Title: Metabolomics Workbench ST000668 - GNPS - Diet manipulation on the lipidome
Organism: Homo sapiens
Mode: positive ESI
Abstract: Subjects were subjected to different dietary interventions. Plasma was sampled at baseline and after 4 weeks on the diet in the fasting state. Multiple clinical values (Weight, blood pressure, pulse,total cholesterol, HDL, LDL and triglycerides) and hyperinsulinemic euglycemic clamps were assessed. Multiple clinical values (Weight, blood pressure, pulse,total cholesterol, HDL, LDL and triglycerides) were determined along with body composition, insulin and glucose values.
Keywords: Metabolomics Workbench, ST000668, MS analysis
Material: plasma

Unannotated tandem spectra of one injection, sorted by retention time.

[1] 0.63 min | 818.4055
119.0856 | 19.0
404.2067 | 14.3
415.2108 | 100.0
432.2368 | 45.0
453.1655 | 93.1
460.2665 | 29.6
473.2615 | 25.1
516.3296 | 17.2
599.4340 | 18.3
616.4602 | 77.6

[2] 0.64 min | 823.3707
387.1786 | 19.2
415.2108 | 94.4
432.2360 | 38.9
437.1920 | 100.0
453.1657 | 48.7
460.2671 | 16.9
473.2642 | 18.2
616.4615 | 45.4
818.4116 | 13.6
823.3731 | 21.5

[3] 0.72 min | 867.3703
453.1666 | 100.0
454.0587 | 5.9
454.2455 | 6.7
454.3811 | 5.4
454.4111 | 4.6
454.5574 | 17.7
454.7221 | 7.5
454.8812 | 5.1
455.0583 | 4.0
867.3700 | 39.7

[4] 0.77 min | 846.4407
119.0860 | 11.8
135.0806 | 3.3
281.1392 | 9.3
415.2115 | 100.0
432.2385 | 44.6
846.4434 | 23.8

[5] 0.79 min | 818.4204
119.0860 | 8.5
135.0803 | 5.1
281.1386 | 8.3
331.1306 | 7.7
387.1926 | 68.7
404.2180 | 18.3
415.2112 | 100.0
432.2378 | 13.3
460.2684 | 58.0
818.4208 | 15.3

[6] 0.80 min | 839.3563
331.1292 | 5.5
387.1914 | 49.9
404.2182 | 10.2
415.2109 | 36.9
425.1475 | 36.2
432.2383 | 9.4
453.1663 | 100.0
460.2690 | 10.7
818.4189 | 12.5
839.3517 | 19.3

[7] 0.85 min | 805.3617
391.1624 | 4.3
437.1926 | 98.7
453.1660 | 100.0
805.3668 | 22.4

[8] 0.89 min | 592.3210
88.1128 | 8.3
260.9914 | 7.5
337.0229 | 17.4
393.0851 | 52.4
449.1477 | 100.0
509.2023 | 4.7
522.2354 | 8.4
592.3156 | 23.4

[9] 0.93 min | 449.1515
251.1273 | 5.5
260.9919 | 10.0
337.0235 | 40.1
393.0859 | 89.2
430.2577 | 6.5
449.1482 | 100.0

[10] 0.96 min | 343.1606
105.0333 | 4.2
163.0747 | 100.0
175.0159 | 5.2
227.0435 | 5.0
234.0637 | 7.2
287.0698 | 7.9
308.2640 | 3.9
325.2123 | 5.0
326.1394 | 4.0
343.1627 | 5.8

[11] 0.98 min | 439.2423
119.0852 | 100.0
133.0635 | 19.4
163.0742 | 57.1
261.1122 | 40.3
287.0676 | 14.6
343.1305 | 57.0
343.2236 | 94.4
343.3048 | 7.6
357.1819 | 12.1
422.3529 | 7.4

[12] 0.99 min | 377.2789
59.0621 | 100.0
149.0946 | 4.3
292.9848 | 6.9
293.0086 | 3.2
357.1820 | 18.6
357.2647 | 3.3
377.2749 | 14.1

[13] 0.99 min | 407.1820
88.1144 | 3.4
133.0630 | 7.5
292.9865 | 21.0
335.0321 | 12.7
357.1763 | 14.5
357.1945 | 15.0
377.1662 | 3.6
377.1916 | 4.0
377.2798 | 32.5
407.1808 | 100.0

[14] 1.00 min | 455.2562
59.0623 | 28.4
135.0793 | 6.2
263.1259 | 51.4
357.1827 | 9.6
377.2752 | 13.7
397.1997 | 40.9
407.1337 | 26.7
407.1805 | 99.4
442.2576 | 100.0
455.2519 | 21.2

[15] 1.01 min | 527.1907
407.1807 | 44.7
431.3528 | 35.1
442.2559 | 51.6
449.3622 | 32.8
455.1667 | 60.7
455.2521 | 26.0
467.3702 | 43.5
471.1306 | 100.0
484.3876 | 28.2
527.1903 | 83.1

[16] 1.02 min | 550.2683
407.1833 | 19.0
442.2574 | 23.8
449.1485 | 22.0
455.1666 | 21.8
467.3676 | 19.1
471.1294 | 100.0
484.3049 | 15.3
494.2065 | 15.4
527.1918 | 55.8
550.2687 | 99.2

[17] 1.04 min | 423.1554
149.0222 | 100.0
157.1008 | 17.1
167.0351 | 22.6
301.2151 | 72.6
315.1291 | 23.5
371.1988 | 19.7
391.1479 | 14.9
391.1744 | 49.2
391.2831 | 16.2
423.1591 | 63.8

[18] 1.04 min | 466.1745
149.0213 | 36.8
301.2116 | 45.0
337.0235 | 24.1
371.2012 | 23.7
391.1601 | 98.5
393.0868 | 58.7
423.1536 | 100.0
423.3269 | 28.0
427.2320 | 73.7
449.1505 | 63.6

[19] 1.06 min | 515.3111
59.0624 | 18.0
161.1313 | 12.7
261.1112 | 19.1
263.1288 | 13.7
427.2356 | 7.9
439.2483 | 15.0
457.2573 | 22.3
488.2943 | 12.8
502.3146 | 100.0
515.3085 | 39.1

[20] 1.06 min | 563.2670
59.0623 | 15.9
261.1111 | 15.3
263.1267 | 14.3
439.2425 | 11.9
457.2571 | 17.1
488.3038 | 13.2
502.3150 | 100.0
515.3127 | 72.8
515.3709 | 20.1
563.2687 | 20.7

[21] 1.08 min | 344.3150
123.1169 | 3.1
152.0628 | 10.8
163.0747 | 4.1
168.0551 | 4.8
174.9871 | 3.7
233.0368 | 7.8
251.0455 | 5.1
327.0757 | 100.0
344.3173 | 37.8

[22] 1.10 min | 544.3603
88.1133 | 19.6
184.0726 | 100.0
272.2563 | 33.4
273.2629 | 33.5
327.0776 | 57.1
405.1647 | 24.2
447.3521 | 12.9
465.2231 | 78.2
465.2894 | 14.1
465.3565 | 22.3

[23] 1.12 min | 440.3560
133.0841 | 13.5
149.0235 | 100.0
159.0793 | 18.9
191.0688 | 12.8
215.1425 | 37.9
272.2576 | 87.0
313.1197 | 54.7
369.1805 | 18.4
386.2083 | 26.2
440.3558 | 24.0

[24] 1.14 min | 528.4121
184.0727 | 37.1
468.3080 | 24.9
476.3121 | 6.9
494.3221 | 100.0
511.3872 | 3.5
528.4097 | 10.9

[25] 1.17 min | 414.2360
119.0848 | 33.7
133.0639 | 18.7
135.0797 | 26.6
199.1111 | 5.5
207.1011 | 12.0
256.2625 | 10.6
263.1268 | 29.6
274.2736 | 93.5
318.2997 | 19.5
397.2007 | 100.0

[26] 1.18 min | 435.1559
133.0641 | 7.8
135.0802 | 13.7
199.1101 | 4.7
207.1009 | 14.5
256.2636 | 6.2
263.1270 | 27.7
274.2738 | 53.4
318.3000 | 14.1
397.1992 | 100.0
435.1564 | 28.0

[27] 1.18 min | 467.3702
135.0784 | 5.0
199.1108 | 4.7
207.1013 | 8.9
263.1276 | 35.7
274.2718 | 24.9
318.3017 | 6.3
397.1998 | 100.0
435.1555 | 24.4
442.2567 | 18.0
449.3822 | 4.1

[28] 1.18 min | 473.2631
59.0616 | 40.7
207.1006 | 5.6
263.1261 | 29.2
274.2739 | 18.7
318.3003 | 5.2
397.2001 | 100.0
414.2370 | 5.8
435.1542 | 21.4
442.2561 | 16.1
473.2631 | 32.3

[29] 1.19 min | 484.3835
263.1269 | 19.5
274.2727 | 21.6
397.1995 | 100.0
431.3516 | 7.0
435.1551 | 20.2
442.2675 | 12.5
449.3673 | 9.2
467.3706 | 20.4
473.2606 | 26.2
484.3849 | 12.2

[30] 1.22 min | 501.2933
59.0628 | 100.0
120.0892 | 4.6
419.1861 | 4.0
419.3598 | 3.9
455.1637 | 19.4
455.2553 | 52.0
455.3148 | 5.9
456.2474 | 3.9
456.2874 | 4.0
501.2926 | 57.1

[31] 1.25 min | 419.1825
133.0650 | 9.0
135.0802 | 11.9
199.1114 | 5.9
207.1001 | 29.0
263.1269 | 23.0
299.1628 | 7.1
397.1991 | 100.0
399.2480 | 19.6
399.3276 | 9.2
419.1801 | 15.3

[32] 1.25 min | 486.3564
157.0987 | 7.0
199.1096 | 9.9
207.1001 | 24.5
263.1268 | 24.4
299.1627 | 9.1
397.1994 | 100.0
399.2016 | 9.9
399.2508 | 25.1
399.3282 | 5.9
419.1783 | 34.0

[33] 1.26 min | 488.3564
133.0643 | 100.0
135.0791 | 22.8
207.1006 | 17.7
231.1023 | 18.6
249.1115 | 80.1
263.1304 | 22.8
309.1676 | 18.2
397.1993 | 77.0
399.2512 | 20.5
419.1820 | 35.1

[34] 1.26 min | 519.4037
231.1014 | 32.7
249.1126 | 85.4
309.1679 | 25.5
397.2003 | 71.4
399.2476 | 23.8
415.2118 | 27.9
419.1814 | 40.7
457.2318 | 65.6
488.3017 | 83.1
516.3010 | 100.0

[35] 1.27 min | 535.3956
184.0734 | 45.7
185.0764 | 20.2
186.0769 | 9.5
397.2003 | 11.6
457.2289 | 9.4
488.3015 | 10.0
516.3079 | 22.0
519.3290 | 8.6
522.3423 | 100.0
535.3926 | 22.3

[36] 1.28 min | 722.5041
184.0737 | 16.6
526.3295 | 6.3
544.3372 | 100.0
586.4515 | 11.3
630.4771 | 13.9
722.5034 | 20.2

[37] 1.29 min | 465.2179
59.0614 | 2.6
133.0630 | 11.5
135.1194 | 2.2
184.0728 | 2.0
233.1176 | 5.2
405.1660 | 61.6
411.3260 | 3.9
465.2220 | 100.0

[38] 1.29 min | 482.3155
104.1077 | 2.9
124.9990 | 2.7
184.0726 | 46.9
299.2608 | 2.1
405.1646 | 24.9
447.3496 | 2.8
464.3113 | 7.6
465.2229 | 55.4
465.3567 | 5.5
482.3223 | 100.0

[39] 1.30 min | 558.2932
104.1076 | 2.8
337.2733 | 4.6
483.2467 | 45.2
499.2184 | 20.5
542.3198 | 85.4
542.4238 | 2.6
558.2939 | 100.0

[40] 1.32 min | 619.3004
507.2460 | 51.2
558.2917 | 12.7
566.3196 | 100.0

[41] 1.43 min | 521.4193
104.1079 | 15.6
105.1107 | 4.1
124.9995 | 4.1
184.0734 | 100.0
185.0761 | 24.3
503.3317 | 41.4
519.6797 | 4.2

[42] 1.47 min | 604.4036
184.0720 | 54.7
459.2455 | 5.6
521.3466 | 5.6
528.3442 | 7.3
544.3100 | 9.1
545.3378 | 10.8
546.3512 | 100.0
569.4128 | 10.0
586.4217 | 6.3
604.4073 | 20.7

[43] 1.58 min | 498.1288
104.1084 | 4.7
124.9994 | 7.5
184.0726 | 100.0
185.0758 | 44.4
186.0767 | 38.0
346.2747 | 4.0
479.3311 | 3.4
480.3352 | 20.0

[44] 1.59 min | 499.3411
124.9992 | 4.7
184.0726 | 100.0
185.0761 | 38.2
186.0779 | 31.0
480.3372 | 23.6
481.3326 | 3.6
497.3426 | 21.9
499.3477 | 43.8

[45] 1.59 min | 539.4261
133.0857 | 5.9
177.1118 | 6.4
327.2013 | 51.2
495.3912 | 13.2
497.3394 | 3.4
498.3443 | 43.5
499.3467 | 10.8
512.4141 | 100.0

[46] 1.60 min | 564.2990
119.0856 | 3.6
371.2283 | 29.9
498.3468 | 4.6
521.4139 | 4.9
528.3494 | 3.7
539.4114 | 7.7
546.3518 | 30.5
556.4393 | 100.0
561.3959 | 94.4

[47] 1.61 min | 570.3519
184.0726 | 19.4
371.2265 | 20.2
509.2626 | 59.8
539.4177 | 6.7
546.3545 | 26.5
547.2759 | 4.7
556.4410 | 76.9
561.3983 | 71.6
568.3369 | 100.0
570.3517 | 80.3

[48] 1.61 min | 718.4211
133.0866 | 3.8
184.0727 | 4.1
415.2521 | 29.1
556.4414 | 5.1
561.3958 | 6.0
568.3351 | 7.2
570.3531 | 9.9
583.4410 | 4.6
600.4661 | 100.0
718.4247 | 15.4

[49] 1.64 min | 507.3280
184.0726 | 31.3
478.3293 | 10.9
496.3391 | 100.0

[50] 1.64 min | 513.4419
133.0854 | 14.6
134.0889 | 4.7
177.1113 | 5.0
184.0730 | 10.1
327.2011 | 29.0
328.2045 | 32.4
459.2440 | 8.3
478.3268 | 12.8
496.3386 | 100.0
496.3892 | 10.3

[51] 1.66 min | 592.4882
277.2168 | 3.8
279.2320 | 7.9
327.1993 | 3.5
496.3380 | 9.8
513.4166 | 20.1
517.3691 | 79.0
518.3195 | 5.3
557.4543 | 12.9
577.3706 | 100.0
577.4810 | 6.5

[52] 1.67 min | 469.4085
89.0603 | 3.5
133.0855 | 14.4
134.0890 | 3.7
177.1111 | 11.5
239.1486 | 3.8
283.1747 | 100.0
284.1780 | 24.3
451.3615 | 17.9
452.3663 | 12.2

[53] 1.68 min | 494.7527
283.1739 | 57.4
284.1788 | 26.1
415.3582 | 3.8
433.3642 | 6.1
451.3623 | 16.7
452.3685 | 16.7
468.3876 | 52.8
469.3204 | 3.3
469.3923 | 91.6
489.3169 | 100.0

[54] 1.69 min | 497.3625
104.1080 | 13.2
105.1108 | 4.1
124.9998 | 4.7
184.0735 | 100.0
185.0762 | 22.3
314.2765 | 3.8
479.3319 | 33.6
495.7516 | 3.5

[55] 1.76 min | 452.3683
133.0857 | 6.8
151.0957 | 3.5
177.1129 | 4.6
195.1223 | 100.0
239.1490 | 3.6
363.3106 | 51.7
380.3365 | 23.1

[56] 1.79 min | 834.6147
133.0857 | 3.5
177.1118 | 3.1
503.3062 | 16.4
635.3856 | 8.5
702.5367 | 100.0
834.6143 | 94.5

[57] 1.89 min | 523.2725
104.1077 | 8.2
124.9997 | 4.5
184.0737 | 100.0
185.0765 | 9.9
339.2899 | 3.4
504.3453 | 15.6
505.3483 | 16.6

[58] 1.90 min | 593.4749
184.0733 | 10.9
371.2283 | 27.7
372.2320 | 3.8
485.2641 | 12.2
523.3582 | 5.9
544.3358 | 23.7
553.4310 | 4.2
570.4565 | 100.0
572.3702 | 38.3
572.4603 | 20.5

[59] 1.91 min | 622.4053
133.0858 | 5.0
177.1119 | 3.7
184.0732 | 7.3
415.2547 | 26.6
570.4579 | 4.5
614.4846 | 100.0
622.4059 | 20.5

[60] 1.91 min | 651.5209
59.0621 | 3.2
184.0729 | 16.3
415.2542 | 23.4
570.4539 | 4.9
614.4836 | 100.0
622.4072 | 32.7
651.5307 | 5.7

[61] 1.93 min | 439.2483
119.0846 | 16.3
133.0643 | 22.3
133.0983 | 13.7
135.0801 | 45.9
159.1178 | 20.3
207.1015 | 23.4
319.1924 | 39.8
337.2043 | 100.0
379.2152 | 27.5
439.2448 | 79.7

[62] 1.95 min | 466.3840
220.1241 | 37.0
235.1472 | 100.0
237.1635 | 31.2
331.1443 | 57.8
379.2517 | 40.8
403.3559 | 75.0
413.3416 | 54.1
431.3510 | 62.5
439.2464 | 49.5
449.3609 | 64.9

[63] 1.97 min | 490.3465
59.0614 | 60.1
59.0821 | 5.0
121.0310 | 7.2
149.0216 | 100.0
167.0350 | 24.8
235.1451 | 6.6
391.3181 | 81.5

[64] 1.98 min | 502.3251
104.1013 | 7.1
104.1107 | 7.1
149.0241 | 78.3
209.0774 | 20.1
235.1473 | 14.2
443.2563 | 31.7
459.2515 | 9.9
473.3589 | 10.1
490.3355 | 74.3
502.3214 | 100.0

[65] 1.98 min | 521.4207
149.0227 | 60.6
184.0740 | 30.5
209.0805 | 20.1
401.1890 | 17.8
443.2494 | 46.0
465.1786 | 20.4
490.3512 | 38.9
502.3235 | 100.0
503.4020 | 20.0
504.2623 | 22.5

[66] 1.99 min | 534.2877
327.1997 | 36.2
433.1527 | 4.2
509.4001 | 6.5
526.4304 | 100.0
531.2715 | 3.1
531.3845 | 75.1
534.2910 | 3.2

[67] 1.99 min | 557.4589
184.0721 | 20.7
327.2009 | 16.3
433.1520 | 6.2
489.2360 | 11.8
526.4284 | 67.2
531.2719 | 43.2
531.3863 | 52.9
534.3510 | 7.3
548.3084 | 47.3
548.3698 | 100.0

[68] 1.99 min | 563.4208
184.0725 | 17.8
327.1979 | 19.3
489.2384 | 11.5
526.4274 | 77.7
530.3630 | 7.9
531.2735 | 40.4
531.3854 | 53.1
534.3408 | 9.5
548.3074 | 49.6
548.3656 | 100.0

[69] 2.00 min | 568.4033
184.0710 | 26.4
327.1997 | 13.1
510.3531 | 100.0
526.4297 | 62.8
531.2715 | 42.6
531.3856 | 40.4
548.3058 | 53.5
548.3671 | 85.7
557.4509 | 13.0
563.4308 | 29.2

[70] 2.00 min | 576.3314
119.0848 | 49.2
184.0730 | 14.2
263.1252 | 13.7
510.3538 | 63.9
526.4310 | 27.9
531.2737 | 83.4
531.3840 | 22.0
548.3095 | 21.8
548.3683 | 43.7
576.3301 | 100.0

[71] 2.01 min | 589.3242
59.0623 | 17.4
263.1263 | 11.3
397.2010 | 12.6
510.3555 | 36.6
526.4285 | 13.2
531.2735 | 70.0
548.3693 | 20.2
576.3287 | 100.0
576.4147 | 81.6
589.3255 | 60.9

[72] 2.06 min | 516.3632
125.0001 | 4.7
184.0736 | 80.3
327.2906 | 5.6
492.3444 | 16.8
510.3564 | 100.0
516.3625 | 4.3

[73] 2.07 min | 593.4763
371.2278 | 25.0
492.3467 | 5.6
510.3582 | 22.5
511.2830 | 3.1
553.4274 | 5.2
570.2305 | 3.8
570.3563 | 4.1
570.4575 | 100.0
575.4140 | 36.8
593.4774 | 3.1

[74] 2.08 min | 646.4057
184.0729 | 18.8
371.2291 | 4.3
415.2540 | 25.4
510.3531 | 4.1
570.4570 | 17.4
575.4120 | 9.1
597.4578 | 4.2
614.3383 | 4.1
614.4839 | 100.0
646.4070 | 51.5

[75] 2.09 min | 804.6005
133.0858 | 4.7
177.1118 | 3.7
184.0739 | 14.5
415.2555 | 10.0
570.4576 | 9.7
575.4141 | 3.2
591.3604 | 11.6
614.4838 | 51.5
646.4078 | 55.4
804.6061 | 100.0

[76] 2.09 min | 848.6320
133.0863 | 3.9
177.1117 | 3.4
184.0727 | 3.3
570.4614 | 3.8
591.3610 | 12.7
614.4853 | 21.9
635.3793 | 5.5
646.4083 | 25.0
804.6047 | 100.0
848.6309 | 62.5

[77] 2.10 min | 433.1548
147.1158 | 7.7
223.0510 | 9.8
271.2043 | 7.6
279.1137 | 10.6
321.0286 | 13.1
335.1759 | 14.0
335.2935 | 9.2
352.3188 | 14.2
377.0897 | 24.7
433.1529 | 100.0

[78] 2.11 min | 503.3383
239.1494 | 13.7
421.3520 | 10.0
433.1514 | 7.3
438.3770 | 20.4
443.3310 | 68.5
487.3577 | 100.0
503.3333 | 16.6

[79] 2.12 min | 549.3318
119.0858 | 23.9
120.0890 | 8.8
133.0643 | 4.9
184.0730 | 3.4
263.1275 | 4.8
264.1305 | 4.1
398.2029 | 6.2
412.1821 | 3.1
511.3578 | 22.3
532.2768 | 100.0

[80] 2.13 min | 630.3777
119.0854 | 7.3
263.1259 | 6.5
264.1309 | 5.5
398.2026 | 7.3
412.1811 | 3.8
531.2715 | 4.3
532.2747 | 100.0
549.3022 | 13.1
549.3698 | 3.0
630.3742 | 15.0

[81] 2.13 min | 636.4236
184.0725 | 43.8
263.1269 | 4.7
397.1969 | 3.2
398.2002 | 5.7
412.1797 | 3.7
531.2695 | 11.6
532.2742 | 99.8
549.3030 | 14.4
630.3748 | 35.5
636.4204 | 100.0

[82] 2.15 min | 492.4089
147.0190 | 10.4
165.0314 | 7.5
244.9975 | 4.7
321.0294 | 24.1
377.0903 | 57.3
433.1520 | 100.0
459.3071 | 24.8
475.3034 | 5.0
489.2134 | 27.7
489.3585 | 6.0

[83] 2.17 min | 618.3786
88.1132 | 24.7
531.2727 | 8.2
576.3300 | 8.7
589.3275 | 100.0
618.3784 | 91.1

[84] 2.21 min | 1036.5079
119.0849 | 3.7
397.2014 | 5.4
531.2745 | 100.0
548.3006 | 48.9
553.2556 | 29.9
632.3939 | 14.2
1036.5094 | 24.5

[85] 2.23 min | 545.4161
184.0730 | 3.8
399.3093 | 10.1
471.2848 | 11.6
492.3470 | 9.0
510.3545 | 100.0
530.3586 | 18.4
545.4138 | 11.0

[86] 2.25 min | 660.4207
184.0735 | 25.9
279.2324 | 34.0
510.3520 | 80.6
534.2863 | 25.6
557.4570 | 31.2
569.2296 | 100.0
575.4662 | 68.4
578.3377 | 68.6
593.4766 | 97.0
660.4242 | 83.3

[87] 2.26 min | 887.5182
184.0725 | 14.6
399.3073 | 58.7
459.2783 | 7.9
503.3054 | 14.9
672.4180 | 6.3
672.5237 | 56.5
716.5504 | 100.0
778.5360 | 40.8
796.5455 | 15.8
814.5568 | 27.6

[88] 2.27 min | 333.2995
137.1338 | 10.5
142.1192 | 14.2
149.1283 | 16.4
151.0954 | 51.4
161.1319 | 11.4
184.1701 | 12.2
196.1101 | 12.5
250.0856 | 9.4
263.2345 | 64.4
280.2649 | 100.0

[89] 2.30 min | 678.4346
184.0722 | 14.5
415.2523 | 7.8
573.4131 | 5.6
615.4563 | 3.7
617.4719 | 15.9
628.4954 | 41.9
633.4509 | 100.0
678.4325 | 59.8

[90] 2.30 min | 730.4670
184.0724 | 24.6
415.2512 | 4.0
615.4586 | 4.0
617.4731 | 11.0
628.4974 | 27.5
633.4524 | 62.2
678.4341 | 100.0
730.4633 | 19.8

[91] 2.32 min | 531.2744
119.0854 | 54.2
133.0647 | 9.8
184.0728 | 39.9
185.0757 | 4.4
186.0779 | 4.0
397.2011 | 4.0
506.3593 | 4.5
524.3705 | 100.0
526.3765 | 16.9
531.2737 | 46.6

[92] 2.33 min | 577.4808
119.0855 | 19.6
120.0890 | 5.8
133.0648 | 6.3
263.1275 | 13.3
397.2007 | 11.0
411.1781 | 6.2
531.2737 | 100.0
532.2767 | 26.0
548.3010 | 5.6
577.4803 | 4.8

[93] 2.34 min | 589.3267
59.0627 | 15.0
371.2276 | 27.2
567.4456 | 4.0
584.4737 | 100.0
589.3270 | 65.0

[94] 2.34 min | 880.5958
350.3258 | 3.5
371.2286 | 12.0
531.2737 | 24.0
548.2986 | 10.3
584.4735 | 63.3
589.3275 | 100.0
589.4278 | 91.8

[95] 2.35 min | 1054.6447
184.0727 | 11.0
371.2274 | 7.5
524.3691 | 100.0
531.2727 | 36.1
548.2993 | 14.0
584.4729 | 47.2
589.3251 | 79.3
589.4268 | 77.5
880.5617 | 19.3
1054.6315 | 14.6

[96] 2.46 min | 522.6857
133.0855 | 6.8
177.1118 | 6.0
184.0738 | 7.3
283.1754 | 68.9
428.3705 | 4.7
479.3915 | 17.0
496.3376 | 12.9
496.4192 | 100.0

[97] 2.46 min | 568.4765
283.1733 | 4.1
327.2016 | 35.4
496.4189 | 16.1
523.4202 | 8.8
540.4449 | 100.0
545.4011 | 79.7
546.3521 | 4.5
568.4799 | 3.4

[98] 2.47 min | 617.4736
327.2004 | 11.9
337.2335 | 3.3
339.2483 | 2.9
496.4227 | 4.7
523.4196 | 4.1
540.4458 | 41.5
545.4005 | 36.5
568.4774 | 2.7
575.4689 | 4.0
617.4731 | 100.0

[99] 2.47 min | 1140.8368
415.2545 | 5.4
487.2801 | 3.0
540.4448 | 10.8
545.4006 | 9.9
546.3530 | 100.0
617.4736 | 48.0
628.4989 | 25.1
1140.8389 | 66.0

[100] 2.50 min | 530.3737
184.0730 | 10.4
185.0767 | 4.6
186.0772 | 3.0
471.3045 | 7.6
508.3657 | 7.5
524.3710 | 7.1
526.3760 | 100.0
530.3782 | 21.9
